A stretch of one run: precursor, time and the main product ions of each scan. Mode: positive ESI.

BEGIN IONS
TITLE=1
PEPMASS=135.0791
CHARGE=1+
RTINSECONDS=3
135.0793 59
95.0606 3
95.0558 3
94.0527 94
93.0448 100
84.0320 10
83.0243 3
68.0373 3
67.0421 1
56.0374 2
END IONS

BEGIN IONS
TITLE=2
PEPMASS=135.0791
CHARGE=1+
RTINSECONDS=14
135.0793 63
108.0681 1
95.0606 3
95.0558 3
94.0527 95
93.0448 100
84.0320 9
83.0242 3
68.0372 3
67.0421 1
56.0374 1
END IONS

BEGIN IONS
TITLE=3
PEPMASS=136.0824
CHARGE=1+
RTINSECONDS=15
136.0827 9
134.0714 57
109.0397 1
95.0606 4
95.0559 8
95.0496 1
94.0527 73
93.0448 100
84.0320 12
83.0241 3
81.0449 1
68.0372 1
67.0421 1
56.0374 2
END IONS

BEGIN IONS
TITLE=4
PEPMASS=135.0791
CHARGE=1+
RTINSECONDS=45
135.0793 58
108.0684 1
95.0606 3
95.0558 3
94.0527 93
93.0448 100
84.0320 9
83.0241 3
68.0372 2
67.0420 1
56.0374 1
END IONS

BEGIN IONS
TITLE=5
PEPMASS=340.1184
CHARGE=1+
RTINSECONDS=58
340.1187 100
331.7190 4
312.0867 22
286.9159 4
268.0952 26
265.0725 8
254.2851 4
240.9154 5
237.9242 4
209.0844 6
153.0566 4
112.9518 4
71.8876 4
60.9952 4
END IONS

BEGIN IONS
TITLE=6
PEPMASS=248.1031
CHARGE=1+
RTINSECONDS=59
248.1031 100
243.1275 5
237.9081 55
225.9160 7
224.9646 6
224.9278 28
210.9203 6
192.9114 18
181.9187 6
176.0575 6
143.8820 6
124.0872 44
84.9599 39
65.0479 5
END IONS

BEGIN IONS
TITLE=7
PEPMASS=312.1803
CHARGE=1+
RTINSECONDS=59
312.1806 100
295.6866 7
294.1696 33
288.9276 30
266.9118 29
266.1404 8
248.9010 45
220.9061 9
192.9104 15
152.1057 6
84.9599 7
74.0900 5
END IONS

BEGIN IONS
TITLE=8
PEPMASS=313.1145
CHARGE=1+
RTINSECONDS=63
313.1154 78
285.0843 16
284.0817 70
283.0783 13
266.0814 3
248.8997 5
241.0944 15
240.0925 100
239.0899 34
238.0863 23
212.0611 7
211.0585 2
END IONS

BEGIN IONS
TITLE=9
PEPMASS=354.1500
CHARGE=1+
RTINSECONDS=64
336.1441 100
262.1060 10
244.0977 6
234.1135 29
206.0827 6
148.8475 5
83.9249 5
END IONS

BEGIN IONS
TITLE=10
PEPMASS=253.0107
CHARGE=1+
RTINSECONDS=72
229.9950 40
211.9850 42
206.9793 34
204.2595 7
188.9689 29
170.9571 8
154.0184 13
136.0084 72
117.9977 79
115.9645 22
99.9871 100
97.9911 8
90.9767 41
58.9610 47
END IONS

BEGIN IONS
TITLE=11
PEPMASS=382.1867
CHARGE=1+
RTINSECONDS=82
382.1888 51
364.1404 7
350.1585 51
322.1646 22
318.1344 19
304.9328 5
304.1160 23
272.0920 21
244.0960 5
164.1073 47
159.0654 100
145.0496 10
131.0337 11
101.9836 4
END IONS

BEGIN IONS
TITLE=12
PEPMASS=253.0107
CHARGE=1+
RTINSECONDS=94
229.9962 39
211.9850 51
211.9270 7
206.9798 15
188.9688 24
154.0193 31
136.0083 83
134.0129 10
117.9977 80
115.9646 10
111.9057 7
99.9871 100
90.9769 25
58.9612 31
END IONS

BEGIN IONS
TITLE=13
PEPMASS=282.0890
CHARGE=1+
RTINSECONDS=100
282.0898 25
213.1138 7
207.0428 15
206.0392 100
205.0471 11
204.0439 6
159.0105 6
158.0069 44
157.0151 6
125.0907 13
124.0870 64
109.0478 6
108.0444 29
92.0495 13
END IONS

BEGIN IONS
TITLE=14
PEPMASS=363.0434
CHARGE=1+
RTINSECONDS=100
363.0439 55
354.0634 11
353.0594 100
336.0514 5
335.0483 41
317.0374 7
278.0135 1
271.0872 4
226.0508 10
208.0397 30
198.0558 3
180.0449 5
84.9599 6
57.0703 2
END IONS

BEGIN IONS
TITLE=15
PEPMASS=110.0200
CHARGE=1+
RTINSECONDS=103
105.0037 2
100.0246 2
97.0097 7
96.0094 11
90.9479 2
88.0233 5
88.0043 13
87.0042 100
86.0065 3
79.0181 7
77.9990 8
72.9373 2
60.0449 1
56.9653 6
END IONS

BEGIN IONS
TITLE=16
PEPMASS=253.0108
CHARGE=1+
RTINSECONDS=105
229.9957 26
211.9853 40
206.9797 15
188.9688 34
154.0192 31
136.0082 81
117.9977 82
115.9643 9
99.9870 100
99.9632 6
97.9914 8
90.9769 29
58.9611 31
57.0707 9
END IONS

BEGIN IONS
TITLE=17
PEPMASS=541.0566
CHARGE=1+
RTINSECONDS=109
272.0341 3
271.0318 55
157.0151 3
156.0115 100
116.0277 4
110.0601 1
108.0445 16
92.0495 7
68.0499 1
END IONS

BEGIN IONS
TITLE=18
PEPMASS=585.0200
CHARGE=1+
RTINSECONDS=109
503.7643 2
499.9103 3
315.9957 3
315.0329 4
314.9954 100
271.0318 52
226.2600 2
222.2566 2
156.0117 42
111.9214 2
108.0445 4
105.8816 2
101.8676 2
91.9951 2
END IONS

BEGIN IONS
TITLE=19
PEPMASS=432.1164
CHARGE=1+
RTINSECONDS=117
432.1167 100
408.8061 6
389.9904 6
379.2762 5
292.9282 7
286.1324 10
254.1423 21
89.0601 7
END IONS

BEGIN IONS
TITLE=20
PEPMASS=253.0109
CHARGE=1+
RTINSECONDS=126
229.9951 33
211.9851 31
206.9798 34
188.9685 26
154.0193 15
137.0035 9
136.0082 96
133.9755 8
117.9978 82
115.9646 13
99.9871 100
90.9768 10
76.9715 9
58.9612 34
END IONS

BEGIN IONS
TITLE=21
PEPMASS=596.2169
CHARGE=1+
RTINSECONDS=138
596.2178 31
494.9040 8
425.1700 9
412.8615 8
368.1372 12
349.4328 9
336.1463 11
228.1026 16
227.8284 8
200.1072 47
178.0864 100
151.0998 11
51.9143 5
END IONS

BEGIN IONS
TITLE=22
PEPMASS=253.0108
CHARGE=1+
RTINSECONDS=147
229.9956 39
211.9854 29
206.9785 24
191.9810 6
188.9691 14
154.0194 29
136.0082 100
117.9977 87
115.9649 10
99.9871 96
90.9770 29
58.9612 32
57.0703 6
END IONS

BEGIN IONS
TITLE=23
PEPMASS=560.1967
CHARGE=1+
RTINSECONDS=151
560.1980 89
514.1531 47
471.1648 10
470.1657 100
406.1997 7
358.0929 9
329.1262 7
328.1196 7
327.1127 52
318.1703 8
316.1206 13
284.1304 24
236.0953 6
176.8901 7
END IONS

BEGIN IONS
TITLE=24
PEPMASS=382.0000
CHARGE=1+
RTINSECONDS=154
376.9992 22
359.9922 4
358.9892 100
340.9797 14
260.3182 2
185.9234 2
176.0527 2
168.8588 2
134.8723 2
130.0651 2
108.0439 3
106.0530 4
72.0281 2
END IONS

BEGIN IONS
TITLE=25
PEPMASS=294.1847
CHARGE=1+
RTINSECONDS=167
279.0204 7
276.1753 51
231.1172 14
200.1815 8
171.9851 7
158.9642 33
136.0086 15
124.9384 6
117.9979 8
90.9769 100
END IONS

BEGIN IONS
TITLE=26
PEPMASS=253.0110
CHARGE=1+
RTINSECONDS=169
229.9947 48
217.8439 8
211.9844 47
206.9786 12
188.9684 32
154.0190 35
136.0082 100
117.9977 94
115.9640 16
99.9872 95
90.9765 28
58.9610 47
END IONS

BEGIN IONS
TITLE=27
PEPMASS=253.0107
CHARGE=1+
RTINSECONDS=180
229.9949 42
211.9846 44
206.9784 15
188.9686 32
154.0191 34
136.0083 99
117.9977 100
116.0025 8
115.9640 16
99.9871 91
97.9916 10
90.9767 15
76.9712 8
58.9610 41
END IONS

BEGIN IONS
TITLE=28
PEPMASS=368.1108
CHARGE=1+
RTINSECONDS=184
368.1112 100
350.1625 4
350.1020 10
262.9757 2
106.1299 2
97.0333 2
END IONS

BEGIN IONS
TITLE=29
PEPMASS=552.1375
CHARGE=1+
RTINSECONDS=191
552.1367 100
507.0973 8
506.0951 37
491.9221 8
464.1966 7
463.1060 10
462.1064 81
370.2259 7
360.1116 15
328.1191 33
327.1126 10
316.1214 54
284.1300 55
81.8857 7
END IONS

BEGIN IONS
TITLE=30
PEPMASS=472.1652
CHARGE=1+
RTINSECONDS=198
472.1656 100
444.1701 11
309.7123 6
254.1412 19
253.1330 11
226.1480 9
225.1407 9
142.8904 5
133.1628 5
87.0976 5
81.9942 5
END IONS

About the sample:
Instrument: Q-Exactive plus
Run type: pooled QC
Project: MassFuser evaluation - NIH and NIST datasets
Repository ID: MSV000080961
